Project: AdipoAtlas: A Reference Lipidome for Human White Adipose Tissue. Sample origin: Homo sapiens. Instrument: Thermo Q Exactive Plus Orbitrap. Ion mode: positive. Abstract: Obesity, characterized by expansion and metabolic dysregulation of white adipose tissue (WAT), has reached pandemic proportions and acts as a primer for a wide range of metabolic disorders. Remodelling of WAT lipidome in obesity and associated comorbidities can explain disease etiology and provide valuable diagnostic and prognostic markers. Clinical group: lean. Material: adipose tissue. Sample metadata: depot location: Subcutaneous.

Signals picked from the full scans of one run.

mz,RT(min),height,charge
187.098,13.47,3.7e5,-
214.095,13.47,4.0e5,-
204.124,13.52,1.5e6,-
206.140,13.52,1.4e6,-
219.135,13.52,1.1e6,-
231.135,13.52,1.0e6,-
188.093,13.52,9.5e5,-
164.093,13.52,7.3e5,-
216.124,13.52,6.6e5,1
220.156,13.52,6.0e5,-
258.146,13.52,4.6e5,-
220.119,13.52,4.2e5,-
193.145,13.52,4.1e5,-
272.162,13.52,4.1e5,-
214.108,13.52,3.6e5,-
218.104,13.52,2.8e5,-
209.103,13.52,2.6e5,-
150.103,13.53,5.6e5,-
167.093,13.58,9.8e5,-
214.084,13.58,5.3e5,-
243.135,13.58,4.8e5,1
193.145,13.58,2.6e5,-
255.135,13.58,2.4e5,-
214.095,13.61,4.3e5,-
214.084,13.67,5.4e5,-
227.104,13.67,2.9e5,-
206.104,13.70,5.9e5,-
241.119,13.70,3.0e5,-
158.012,13.71,2.5e6,-
161.082,13.71,1.4e6,1
156.077,13.71,4.2e5,-
193.145,13.71,3.3e5,-
184.108,13.71,3.0e5,-
165.077,13.72,1.2e6,1
177.077,13.72,3.6e5,-
163.061,13.72,2.3e5,-
214.085,13.77,4.9e5,-
214.095,13.84,4.1e5,-
193.145,13.88,2.5e5,-
202.994,13.94,1.4e6,-
